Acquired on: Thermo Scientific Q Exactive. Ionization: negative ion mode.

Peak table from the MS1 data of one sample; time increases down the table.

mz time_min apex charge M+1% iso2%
431.008 3.08 1.5e4 - - -
136.891 3.09 9.4e4 - - -
119.947 3.09 9.1e4 - - -
252.978 3.09 4.4e4 - - -
173.004 3.09 4.1e4 - - -
127.040 3.09 3.3e4 - - -
339.927 3.09 3.1e4 - - -
276.978 3.09 2.9e4 - - -
156.018 3.09 2.3e4 - - -
97.965 3.09 2.2e4 - - -
141.030 3.09 2.1e4 - - -
163.025 3.09 1.6e4 - - -
98.967 3.09 1.5e4 - - -
196.842 3.09 1.4e4 - - -
250.047 3.09 1.4e4 - - -
121.015 3.09 1.1e4 - - -
242.176 3.10 9.4e4 1 15 -
92.928 3.10 7.6e4 - - -
94.925 3.10 5.6e4 - - -
96.970 3.10 3.8e4 - - -
429.011 3.10 2.6e4 - - -
284.125 3.10 2.5e4 - - -
270.109 3.10 1.7e4 - - -
175.001 3.10 1.5e4 - - -
159.102 3.11 2.4e4 - - -
224.067 3.11 2.4e4 - - -
155.107 3.11 1.3e4 - - -
209.067 3.11 1.3e4 - - -
279.090 3.11 1.3e4 - - -
156.030 3.11 1.0e4 - - -
120.056 3.12 4.8e4 - - -
117.056 3.12 3.9e4 - - -
171.066 3.12 3.6e4 - - -
121.944 3.12 3.4e4 - - -
153.030 3.12 2.1e4 - - -
201.088 3.12 2.0e4 - - -
331.126 3.12 1.8e4 - - -
194.046 3.12 1.6e4 - - -
88.048 3.12 1.5e4 - - -
212.093 3.12 1.4e4 - - -
111.045 3.12 1.4e4 - - -
151.026 3.12 1.4e4 - - -
266.074 3.12 1.3e4 - - -
178.014 3.12 1.1e4 - - -
92.025 3.13 9.5e4 - - -
242.103 3.13 8.6e4 - - -
235.181 3.13 6.3e4 - - -
302.985 3.13 3.7e4 - - -
150.056 3.13 3.3e4 - - -
164.071 3.13 2.9e4 - - -
293.016 3.13 2.2e4 - - -
74.962 3.13 2.1e4 - - -
126.056 3.13 2.0e4 - - -
181.050 3.13 2.0e4 - - -
176.975 3.13 1.9e4 - - -
166.062 3.13 1.5e4 - - -
141.055 3.13 1.4e4 - - -
207.069 3.13 1.4e4 - - -
166.025 3.13 1.4e4 - - -
145.087 3.13 1.3e4 - - -
212.104 3.13 1.3e4 - - -
323.117 3.13 1.2e4 - - -
189.042 3.13 1.2e4 - - -
167.020 3.14 9.8e4 - - -
149.001 3.14 6.5e4 - - -
164.035 3.14 5.7e4 - - -
197.093 3.14 4.5e4 - - -
159.066 3.14 3.6e4 - - -
239.032 3.14 3.5e4 - - -
227.041 3.14 3.0e4 - - -
109.015 3.14 2.8e4 - - -
113.035 3.14 2.6e4 - - -
242.007 3.14 2.3e4 - - -
181.014 3.14 2.3e4 - - -
306.014 3.14 2.2e4 - - -
309.101 3.14 2.0e4 - - -
123.045 3.14 1.8e4 - - -
196.073 3.14 1.6e4 - - -
225.124 3.14 1.5e4 - - -
124.040 3.14 1.4e4 - - -
205.036 3.14 1.4e4 - - -
172.098 3.14 1.4e4 - - -
307.085 3.14 1.3e4 - - -
140.035 3.14 1.3e4 - - -
171.077 3.14 1.2e4 - - -
191.046 3.14 9.6e3 - - -
170.082 3.15 3.4e4 - - -
128.035 3.15 3.2e4 - - -
293.028 3.15 2.0e4 - - -
178.025 3.15 1.3e4 - - -
151.043 3.15 1.2e4 - - -
94.951 3.16 6.8e4 - - -
154.026 3.16 2.0e4 - - -
100.040 3.16 1.8e4 - - -
187.061 3.16 1.6e4 - - -
135.020 3.16 1.2e4 - - -
160.051 3.16 1.1e4 - - -
186.077 3.18 3.9e4 - - -
286.912 3.18 3.5e4 - - -
171.020 3.18 1.8e4 - - -
179.046 3.18 1.5e4 - - -
167.119 3.18 1.2e4 - - -
155.874 3.18 1.2e4 - - -
127.897 3.19 4.2e4 - - -
156.965 3.19 1.5e4 - - -
103.022 3.19 1.3e4 - - -
232.924 3.20 6.9e4 - - -
197.994 3.20 4.6e4 - - -
295.085 3.20 4.1e4 - - -
217.003 3.20 3.5e4 - - -
119.059 3.20 2.5e4 - - -
425.123 3.20 2.3e4 - - -
298.060 3.20 2.0e4 - - -
149.944 3.20 2.0e4 - - -
224.803 3.20 1.6e4 - - -
180.066 3.20 1.6e4 - - -
310.902 3.20 1.5e4 - - -
167.983 3.20 1.4e4 - - -
292.891 3.20 1.3e4 - - -
200.023 3.20 1.2e4 - - -
181.054 3.20 1.2e4 - - -
135.031 3.21 8.5e4 - - -
125.899 3.21 8.2e4 - - -
113.022 3.21 6.4e4 - - -
119.035 3.21 5.7e4 - - -
236.953 3.21 5.7e4 - - -
116.972 3.21 4.7e4 - - -
254.961 3.21 4.0e4 - - -
201.025 3.21 3.2e4 - - -
270.942 3.21 2.5e4 - - -
142.996 3.21 2.3e4 - - -
215.837 3.21 2.2e4 - - -
223.020 3.21 2.0e4 - - -
247.990 3.21 1.8e4 - - -
103.003 3.21 1.8e4 - - -
74.024 3.21 1.7e4 - - -
288.909 3.21 1.7e4 - - -
180.926 3.21 1.6e4 - - -
149.055 3.21 1.4e4 - - -
145.970 3.21 1.3e4 - - -
145.098 3.21 1.1e4 - - -
204.970 3.22 6.6e4 - - -
167.065 3.22 4.7e4 - - -
188.939 3.22 4.5e4 - - -
147.946 3.22 4.3e4 - - -
144.066 3.22 3.3e4 - - -
228.931 3.22 3.2e4 - - -
355.978 3.22 2.9e4 - - -
237.950 3.22 2.8e4 - - -
83.036 3.22 1.6e4 - - -
276.943 3.22 1.4e4 - - -
548.015 3.22 1.3e4 - - -
168.963 3.22 1.3e4 - - -
391.908 3.22 1.0e4 - - -
334.938 3.22 9.6e3 - - -
244.961 3.22 7.7e3 - - -
162.960 3.23 4.8e4 - - -
148.906 3.23 4.6e4 - - -
178.983 3.23 4.0e4 - - -
246.981 3.23 2.6e4 - - -
256.961 3.23 2.0e4 - - -
227.087 3.23 1.9e4 - - -
204.913 3.23 1.7e4 - - -
314.931 3.23 1.6e4 - - -
207.945 3.23 1.6e4 - - -
128.071 3.23 1.4e4 - - -
174.992 3.23 1.4e4 - - -
127.001 3.23 1.3e4 - - -
233.924 3.23 1.1e4 - - -
398.123 3.23 1.1e4 - - -
138.970 3.23 1.0e4 - - -
168.980 3.23 1.0e4 - - -
116.025 3.23 8.7e3 - - -
77.015 3.24 2.3e4 - - -
74.024 3.24 1.8e4 - - -
118.969 3.24 1.7e4 - - -
103.956 3.24 1.3e4 - - -
139.051 3.24 1.2e4 - - -
175.014 3.24 1.1e4 - - -
146.908 3.25 9.1e4 - - -
174.954 3.25 6.6e4 - - -
105.038 3.25 3.9e4 - - -
168.066 3.25 2.5e4 - - -
82.041 3.25 2.5e4 - - -
155.063 3.25 2.0e4 - - -
327.086 3.25 1.8e4 - - -
116.043 3.25 1.1e4 - - -
173.030 3.25 1.1e4 - - -
173.957 3.27 9.2e4 - - -
320.047 3.27 7.8e4 - - -
221.030 3.27 7.6e4 - - -
143.991 3.27 4.1e4 - - -
279.997 3.27 2.0e4 - - -
234.976 3.27 1.8e4 - - -
144.975 3.27 1.7e4 - - -
108.021 3.27 1.7e4 - - -
157.942 3.27 1.5e4 - - -
101.035 3.27 1.5e4 - - -
99.046 3.27 1.5e4 - - -
279.000 3.27 1.5e4 - - -
292.016 3.27 1.3e4 - - -
88.999 3.27 1.2e4 - - -
118.051 3.27 1.2e4 - - -
112.051 3.27 9.2e3 - - -
100.985 3.28 3.9e4 - - -
197.997 3.28 1.2e4 - - -
173.082 3.28 1.2e4 - - -
186.973 3.29 4.8e4 - - -
182.988 3.29 3.3e4 - - -
201.020 3.29 3.1e4 - - -
140.964 3.29 1.5e4 - - -
73.012 3.29 1.3e4 - - -
118.016 3.29 1.2e4 - - -
160.051 3.29 1.1e4 - - -
130.060 3.30 2.4e4 - - -
280.957 3.30 1.2e4 - - -
166.062 3.30 1.0e4 - - -
223.002 3.30 9.6e3 - - -
155.947 3.31 4.5e4 - - -
156.944 3.31 3.1e4 - - -
131.090 3.31 1.7e4 - - -
155.021 3.31 1.5e4 - - -
85.004 3.31 1.4e4 - - -
95.010 3.32 6.6e4 - - -
128.045 3.32 2.1e4 - - -
88.015 3.32 2.0e4 - - -
211.010 3.32 1.6e4 - - -
124.004 3.32 1.3e4 - - -
167.993 3.32 1.1e4 - - -
83.049 3.32 1.0e4 - - -
165.055 3.32 8.4e3 - - -
180.037 3.33 3.4e4 - - -
96.020 3.33 3.2e4 - - -
257.015 3.33 2.7e4 - - -
86.996 3.33 2.6e4 - - -
497.167 3.33 1.1e4 - - -
159.102 3.33 1.1e4 - - -
122.967 3.33 1.0e4 - - -
166.022 3.33 1.0e4 - - -
127.051 3.33 1.0e4 - - -
113.010 3.33 8.4e3 - - -
176.983 3.34 7.0e4 - - -
94.951 3.34 7.0e4 - - -
115.003 3.34 3.4e4 - - -
198.991 3.34 2.8e4 - - -
194.940 3.34 2.5e4 - - -
304.993 3.34 2.1e4 - - -
87.003 3.34 2.0e4 - - -
218.976 3.34 1.7e4 - - -
278.996 3.34 1.6e4 - - -
163.025 3.34 1.4e4 - - -
233.978 3.34 1.4e4 - - -
174.962 3.34 1.4e4 - - -
252.884 3.34 1.3e4 - - -
169.123 3.34 1.0e4 - - -
151.061 3.34 9.9e3 - - -
112.051 3.34 9.7e3 - - -
320.895 3.34 8.6e3 - - -
207.016 3.34 7.8e3 - - -
169.017 3.36 7.3e4 - - -
159.009 3.36 4.6e4 - - -
188.905 3.36 3.9e4 - - -
85.974 3.36 3.3e4 - - -
118.976 3.36 3.3e4 - - -
340.924 3.36 2.8e4 - - -
129.005 3.36 2.1e4 - - -
142.917 3.36 1.5e4 - - -
210.004 3.36 1.2e4 - - -
129.075 3.36 1.1e4 - - -
83.001 3.36 1.0e4 - - -
180.991 3.36 1.0e4 - - -
111.045 3.36 9.1e3 - - -
213.149 3.36 8.8e3 - - -
109.029 3.36 8.6e3 - - -
109.996 3.38 2.1e4 - - -
298.913 3.38 1.8e4 - - -
110.993 3.38 1.4e4 - - -
300.870 3.38 1.4e4 - - -
360.934 3.38 1.0e4 - - -
299.026 3.38 9.6e3 - - -
299.971 3.39 1.1e4 - - -
90.986 3.39 1.1e4 - - -
255.087 3.39 9.7e3 - - -
76.012 3.39 9.7e3 - - -
154.062 3.39 7.8e3 - - -
108.021 3.41 2.0e4 - - -
277.931 3.41 1.0e4 - - -
205.025 3.41 8.9e3 - - -
170.028 3.41 7.7e3 - - -
358.880 3.41 7.5e3 - - -
95.010 3.42 7.2e4 - - -
300.968 3.42 4.9e4 - - -
119.058 3.42 3.3e4 - - -
322.950 3.42 1.7e4 - - -
241.072 3.42 1.5e4 - - -
71.025 3.42 1.2e4 - - -
76.991 3.42 1.1e4 - - -
141.055 3.42 1.1e4 - - -
199.097 3.42 8.9e3 - - -
130.060 3.43 1.7e4 - - -
123.012 3.43 8.2e3 - - -
151.043 3.45 8.9e3 - - -
248.080 3.46 7.4e4 2 27 -
228.205 3.46 8.3e3 - - -
225.015 3.46 7.7e3 - - -
140.919 3.47 1.4e4 - - -
83.001 3.47 8.0e3 - - -
94.951 3.48 6.6e4 - - -
118.975 3.48 3.0e4 - - -
239.067 3.48 8.8e3 - - -
133.032 3.49 1.3e4 - - -
155.994 3.49 7.9e3 - - -
202.999 3.50 1.5e4 - - -
87.003 3.50 1.2e4 - - -
86.025 3.50 1.1e4 - - -
134.036 3.50 1.0e4 - - -
130.095 3.50 1.0e4 - - -
95.010 3.51 4.7e4 - - -
119.059 3.51 2.2e4 - - -
138.970 3.51 8.6e3 - - -
262.983 3.52 1.3e4 - - -
266.078 3.52 9.7e3 - - -
209.934 3.52 7.9e3 - - -
109.999 3.54 1.5e4 - - -
114.056 3.54 7.5e3 - - -
108.021 3.55 2.6e4 - - -
175.015 3.55 7.9e3 - - -
194.997 3.56 6.9e4 - - -
95.010 3.56 5.1e4 - - -
371.066 3.56 1.2e4 - - -
166.044 3.56 9.8e3 - - -
100.022 3.56 9.3e3 - - -
169.123 3.56 8.7e3 - - -
316.879 3.57 9.6e3 - - -
127.051 3.57 8.6e3 - - -
167.836 3.58 1.9e4 - - -
181.054 3.59 8.7e3 - - -
126.950 3.60 1.8e4 - - -
269.139 3.60 1.1e4 - - -
111.031 3.60 1.0e4 - - -
241.050 3.60 1.0e4 - - -
151.043 3.60 8.2e3 - - -
241.001 3.62 2.7e4 - - -
220.178 3.62 2.2e4 - - -
307.968 3.62 8.1e3 - - -
122.967 3.62 7.8e3 - - -
155.063 3.63 1.6e4 - - -
169.833 3.63 1.5e4 - - -
163.076 3.63 9.2e3 - - -
95.014 3.64 9.6e3 - - -
175.015 3.65 8.6e3 - - -
180.989 3.65 7.7e3 - - -
225.015 3.66 8.7e3 - - -
121.040 3.66 8.3e3 - - -
373.045 3.67 8.2e3 - - -
108.021 3.68 2.9e4 - - -
123.028 3.68 1.3e4 - - -
343.898 3.68 1.1e4 - - -
210.004 3.68 8.7e3 - - -
205.025 3.70 9.4e3 - - -
130.931 3.71 1.2e4 - - -
160.040 3.72 9.4e3 - - -
167.993 3.72 8.7e3 - - -
192.111 3.72 8.4e3 - - -
195.139 3.72 7.6e3 - - -
145.050 3.73 1.1e4 - - -
132.020 3.73 1.0e4 - - -
404.941 3.73 9.2e3 - - -
170.036 3.73 7.9e3 - - -
240.005 3.73 7.7e3 - - -
295.191 3.73 7.7e3 - - -
276.931 3.74 5.3e4 - - -
623.573 3.74 1.0e4 - - -
259.920 3.74 9.6e3 - - -
188.010 3.74 8.2e3 - - -
277.931 3.75 9.1e3 - - -
145.077 3.75 8.8e3 - - -
126.859 3.77 1.7e4 - - -
139.007 3.81 8.6e3 - - -
145.050 3.84 1.2e4 - - -
132.020 3.84 8.6e3 - - -
244.985 3.85 9.0e3 - - -
94.951 3.86 4.8e4 - - -
152.010 3.86 8.0e3 - - -
118.976 3.88 1.9e4 - - -
275.935 3.88 1.5e4 - - -
160.040 3.88 9.2e3 - - -
145.050 3.90 1.4e4 - - -
163.076 3.90 7.7e3 - - -
155.994 3.92 8.2e3 - - -
390.177 3.93 9.2e3 - - -
445.353 3.93 8.9e3 - - -
160.040 3.98 9.3e3 - - -
211.882 3.98 8.0e3 - - -
94.951 4.05 8.5e4 - - -
134.973 4.05 6.0e4 - - -
121.072 4.05 3.6e4 - - -
118.976 4.05 3.4e4 - - -
119.059 4.05 3.1e4 - - -
312.908 4.05 2.6e4 - - -
